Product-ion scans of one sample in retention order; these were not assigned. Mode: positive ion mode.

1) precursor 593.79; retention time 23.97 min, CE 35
217.06 26
245.05 32
346.86 15
484.44 28
566.17 60
566.82 100
569.36 19
573.37 17
581.67 27
584.53 24

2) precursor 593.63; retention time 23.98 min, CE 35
217.00 10
245.12 17
342.22 9
364.64 9
484.25 13
566.36 100
567.36 10
568.32 11
581.54 9
584.62 24

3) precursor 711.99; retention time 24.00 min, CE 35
638.50 17
651.32 53
659.73 11
662.63 16
663.24 100
681.73 15
685.56 63
688.76 15
696.24 10
699.39 12

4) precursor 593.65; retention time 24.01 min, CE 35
217.12 13
245.15 30
332.94 9
364.73 9
484.23 17
566.57 100
567.29 11
571.40 9
580.22 11
584.46 28

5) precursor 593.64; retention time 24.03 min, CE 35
217.17 27
245.06 49
484.26 34
565.44 16
566.26 95
566.94 100
568.63 30
571.45 27
580.59 18
584.40 59

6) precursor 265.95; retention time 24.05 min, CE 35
249.03 100

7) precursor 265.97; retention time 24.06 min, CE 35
249.05 100

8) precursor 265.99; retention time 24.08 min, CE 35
249.08 100

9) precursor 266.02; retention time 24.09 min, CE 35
249.02 100

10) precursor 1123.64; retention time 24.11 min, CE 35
994.53 10
1037.54 4
1038.67 5
1065.64 100
1066.65 62
1067.63 19
1095.70 4
1105.63 22
1106.67 14
1107.74 4

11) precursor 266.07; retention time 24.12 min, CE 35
249.04 100

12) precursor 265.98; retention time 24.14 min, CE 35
249.06 100

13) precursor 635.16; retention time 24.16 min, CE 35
436.26 10
442.04 13
582.97 13
586.40 31
598.51 13
604.95 29
608.48 100
609.75 11
613.96 9
624.49 17

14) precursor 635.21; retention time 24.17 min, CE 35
436.40 10
442.06 12
543.96 16
586.30 38
598.28 14
599.02 20
605.01 29
608.48 100
612.41 12
624.54 23

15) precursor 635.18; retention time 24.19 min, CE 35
442.24 18
582.62 12
583.39 11
586.24 38
599.13 9
605.04 23
608.51 100
609.42 10
612.00 25
624.37 21

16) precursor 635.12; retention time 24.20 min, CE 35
436.38 8
442.18 7
465.68 6
582.61 13
586.21 16
598.49 8
605.17 28
608.60 100
612.30 9
624.33 16

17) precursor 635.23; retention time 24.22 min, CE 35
442.11 15
544.03 13
586.43 31
598.51 14
604.99 37
608.14 26
608.80 100
612.04 22
619.24 10
624.42 23

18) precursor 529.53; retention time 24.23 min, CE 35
401.34 67
432.51 90
450.11 81
457.20 50
498.87 100
507.27 90
510.37 68
514.66 91
516.47 48
517.30 52

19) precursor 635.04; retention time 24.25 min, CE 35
436.18 8
442.24 20
498.97 8
537.96 6
586.23 21
598.29 8
604.99 19
608.57 100
611.99 14
624.82 22

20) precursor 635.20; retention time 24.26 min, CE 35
442.10 19
543.91 7
586.22 31
586.90 7
598.35 16
605.13 41
608.55 100
612.18 19
619.14 10
624.42 12

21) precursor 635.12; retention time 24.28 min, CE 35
442.12 13
465.88 8
538.18 9
543.96 14
582.68 13
586.23 31
599.07 11
605.03 29
608.55 100
612.23 15

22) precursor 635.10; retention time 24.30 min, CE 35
436.30 11
442.07 8
543.90 11
586.28 34
598.62 12
601.31 9
605.04 30
608.60 100
619.06 8
624.61 10

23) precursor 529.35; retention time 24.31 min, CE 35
401.27 47
408.22 37
432.56 73
450.21 56
498.50 42
499.37 53
507.16 71
510.01 58
514.82 100
517.64 41

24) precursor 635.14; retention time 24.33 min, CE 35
377.00 8
442.06 9
543.79 11
582.95 12
586.35 17
599.03 10
604.88 24
605.68 9
608.67 100
611.89 11

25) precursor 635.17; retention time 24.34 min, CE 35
442.48 13
543.90 19
582.81 14
586.30 35
598.33 12
605.14 41
608.39 100
608.99 31
612.17 18
624.86 11

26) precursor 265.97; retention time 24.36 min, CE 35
166.12 3
249.06 100

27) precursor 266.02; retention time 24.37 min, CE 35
166.12 3
249.03 100

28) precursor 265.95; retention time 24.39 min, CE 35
166.15 3
249.04 100

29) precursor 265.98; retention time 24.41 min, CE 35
166.02 4
249.01 100

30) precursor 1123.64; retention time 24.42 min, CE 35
994.59 6
995.55 6
1037.66 3
1065.58 100
1066.63 63
1067.71 18
1096.73 3
1105.63 23
1106.64 14
1107.74 5

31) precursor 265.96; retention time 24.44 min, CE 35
249.02 100

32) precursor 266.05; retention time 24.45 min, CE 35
249.01 100

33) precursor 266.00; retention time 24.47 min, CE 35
249.14 100

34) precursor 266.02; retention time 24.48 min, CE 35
249.06 100

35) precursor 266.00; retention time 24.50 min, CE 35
249.03 100

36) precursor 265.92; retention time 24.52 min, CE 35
249.02 100

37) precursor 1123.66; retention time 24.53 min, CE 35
863.45 4
994.61 8
995.54 4
1065.61 100
1066.64 58
1067.71 20
1095.71 3
1105.66 23
1106.67 12
1107.72 5

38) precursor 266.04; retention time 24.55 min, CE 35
249.04 100

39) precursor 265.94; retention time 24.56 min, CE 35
249.04 100

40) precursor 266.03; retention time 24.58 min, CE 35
249.02 100

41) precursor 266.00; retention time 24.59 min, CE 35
249.08 100

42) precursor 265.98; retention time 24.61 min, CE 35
249.06 100

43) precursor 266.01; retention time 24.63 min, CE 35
249.02 100

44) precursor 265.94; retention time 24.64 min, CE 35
249.04 100

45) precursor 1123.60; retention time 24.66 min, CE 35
994.58 8
995.55 5
1037.57 4
1065.62 100
1066.65 62
1067.61 17
1095.65 3
1105.58 24
1106.74 16
1107.73 3

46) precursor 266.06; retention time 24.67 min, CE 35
249.08 100

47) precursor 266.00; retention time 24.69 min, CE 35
249.06 100

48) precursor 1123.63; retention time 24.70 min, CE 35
994.59 7
995.58 6
1037.66 4
1065.63 100
1066.64 58
1067.64 19
1095.58 5
1105.64 25
1106.63 15
1107.74 6

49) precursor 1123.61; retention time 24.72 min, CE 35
994.54 9
995.60 5
1037.52 4
1065.61 100
1066.61 64
1067.71 20
1096.66 3
1105.60 21
1106.62 15
1107.57 5

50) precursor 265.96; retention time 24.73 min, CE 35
249.10 100

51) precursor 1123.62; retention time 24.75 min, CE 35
994.50 8
995.56 4
1037.54 4
1065.64 100
1066.66 58
1067.73 20
1095.67 4
1105.67 22
1106.70 12
1107.60 4

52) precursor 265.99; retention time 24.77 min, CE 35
249.02 100

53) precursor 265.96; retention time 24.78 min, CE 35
249.05 100

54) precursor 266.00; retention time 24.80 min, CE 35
249.02 100

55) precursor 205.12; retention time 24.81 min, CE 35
188.09 100
189.12 12

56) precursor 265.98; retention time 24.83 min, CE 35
249.04 100

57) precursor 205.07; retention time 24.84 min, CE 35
188.07 100
189.09 10

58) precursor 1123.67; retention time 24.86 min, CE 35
994.61 6
995.55 6
1037.68 5
1038.66 3
1065.64 100
1066.63 57
1067.70 22
1105.60 25
1106.69 15
1107.77 5

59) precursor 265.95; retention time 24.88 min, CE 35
249.09 100

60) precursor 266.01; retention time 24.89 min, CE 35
249.17 100

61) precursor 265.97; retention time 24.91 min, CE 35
249.04 100

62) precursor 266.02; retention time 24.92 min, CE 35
249.04 100

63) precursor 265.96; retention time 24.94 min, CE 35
249.05 100

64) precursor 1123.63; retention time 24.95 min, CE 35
994.63 7
995.59 4
1037.63 3
1065.64 100
1066.62 58
1067.69 18
1095.60 3
1105.69 23
1106.70 17
1107.73 5

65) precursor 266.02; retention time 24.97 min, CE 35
249.03 100

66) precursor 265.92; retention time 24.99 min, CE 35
249.07 100

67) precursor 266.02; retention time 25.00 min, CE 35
249.00 100

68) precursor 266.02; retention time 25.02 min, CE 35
249.04 100

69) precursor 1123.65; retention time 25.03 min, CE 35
994.55 8
995.65 5
1037.61 3
1065.62 100
1066.64 61
1067.60 18
1095.54 3
1105.66 22
1106.64 16
1107.71 5

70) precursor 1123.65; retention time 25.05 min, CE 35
994.49 7
995.60 4
1037.68 4
1065.62 100
1066.63 56
1067.71 17
1095.70 3
1105.61 22
1106.62 14
1107.71 5

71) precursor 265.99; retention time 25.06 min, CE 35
249.06 100

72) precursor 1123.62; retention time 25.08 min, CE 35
994.51 8
995.58 5
1037.67 4
1065.65 100
1066.63 61
1067.73 18
1095.62 4
1105.65 25
1106.66 16
1107.61 4

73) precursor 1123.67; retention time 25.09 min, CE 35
863.55 3
994.60 10
995.63 4
1037.60 5
1065.65 100
1066.66 57
1067.72 21
1105.65 25
1106.69 15
1107.76 4

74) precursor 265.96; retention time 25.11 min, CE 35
249.02 100

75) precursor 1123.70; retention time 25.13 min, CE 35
863.49 4
994.59 8
995.57 6
1065.62 100
1066.63 63
1067.74 23
1095.71 3
1105.64 25
1106.64 13
1107.69 5

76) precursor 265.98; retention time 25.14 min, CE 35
249.13 100

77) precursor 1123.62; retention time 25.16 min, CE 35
863.47 3
994.58 7
995.66 4
1065.57 100
1066.62 66
1067.69 16
1095.65 4
1105.64 25
1106.63 15
1107.62 6

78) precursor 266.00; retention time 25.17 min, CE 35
249.08 100

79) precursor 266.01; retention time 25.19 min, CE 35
249.05 100

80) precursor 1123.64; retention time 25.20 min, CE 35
994.54 8
995.63 4
1037.54 4
1065.53 100
1066.60 61
1067.62 19
1095.60 3
1105.56 22
1106.64 14
1107.67 6

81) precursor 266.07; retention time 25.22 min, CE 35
249.07 100

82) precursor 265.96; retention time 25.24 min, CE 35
249.06 100

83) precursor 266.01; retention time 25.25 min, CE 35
249.05 100

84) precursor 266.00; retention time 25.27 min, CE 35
248.99 100

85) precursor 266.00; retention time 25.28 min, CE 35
249.11 100

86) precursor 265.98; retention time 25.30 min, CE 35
249.17 100

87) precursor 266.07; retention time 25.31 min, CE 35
249.09 100

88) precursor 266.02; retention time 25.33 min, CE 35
249.02 100

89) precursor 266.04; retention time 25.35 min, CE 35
249.08 100

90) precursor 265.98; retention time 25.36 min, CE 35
249.03 100

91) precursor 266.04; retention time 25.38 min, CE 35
249.06 100

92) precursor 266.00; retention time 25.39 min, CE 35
249.10 100

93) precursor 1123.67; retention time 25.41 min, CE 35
994.54 7
995.58 4
1037.63 3
1065.66 100
1066.62 65
1067.61 21
1095.76 4
1105.61 28
1106.67 16
1107.67 5

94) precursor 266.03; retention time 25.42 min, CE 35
249.17 100

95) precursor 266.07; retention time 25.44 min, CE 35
249.04 100

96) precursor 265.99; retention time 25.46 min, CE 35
249.08 100

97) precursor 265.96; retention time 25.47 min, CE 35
249.09 100

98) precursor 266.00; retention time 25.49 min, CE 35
249.05 100

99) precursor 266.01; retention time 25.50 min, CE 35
249.06 100

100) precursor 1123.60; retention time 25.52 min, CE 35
994.65 7
995.66 3
1037.63 3
1065.63 100
1066.60 59
1067.70 17
1095.60 3
1105.70 22
1106.69 16
1107.69 5

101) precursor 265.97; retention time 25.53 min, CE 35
249.08 100

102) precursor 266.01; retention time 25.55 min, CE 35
249.06 100

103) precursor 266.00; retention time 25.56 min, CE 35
249.01 100

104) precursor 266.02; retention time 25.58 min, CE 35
249.01 100

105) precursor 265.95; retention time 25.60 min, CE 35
249.05 100

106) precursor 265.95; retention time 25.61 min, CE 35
249.01 100

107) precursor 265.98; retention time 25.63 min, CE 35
249.05 100

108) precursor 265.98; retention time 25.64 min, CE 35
249.05 100

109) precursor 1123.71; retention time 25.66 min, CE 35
994.59 7
995.64 3
1037.60 3
1065.60 100
1066.61 63
1067.66 18
1096.60 2
1105.63 24
1106.64 16
1107.64 5

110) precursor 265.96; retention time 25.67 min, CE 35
249.04 100

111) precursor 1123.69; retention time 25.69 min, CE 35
994.51 6
995.56 4
1037.63 4
1065.64 100
1066.66 65
1067.62 20
1095.77 3
1105.69 23
1106.68 15
1107.62 6

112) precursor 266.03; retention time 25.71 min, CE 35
249.14 100

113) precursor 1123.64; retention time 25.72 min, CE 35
994.57 6
995.62 5
1037.64 4
1065.64 100
1066.64 60
1067.72 19
1095.60 4
1105.63 24
1106.66 16
1107.72 5

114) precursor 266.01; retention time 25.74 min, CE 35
249.16 100

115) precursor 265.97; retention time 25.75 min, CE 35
249.03 100

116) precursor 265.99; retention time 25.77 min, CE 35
249.00 100

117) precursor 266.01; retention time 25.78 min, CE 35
249.07 100

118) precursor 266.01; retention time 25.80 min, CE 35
249.08 100

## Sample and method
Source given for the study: Lotus japonicus
Mass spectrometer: LTQ-FT (Thermo Fisher Scientific)
Run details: ecotype: B-129; tissue: leaf; organism: Lotus japonicus
Title: Metabolic profiling of flavonoids in Lotus japonicus
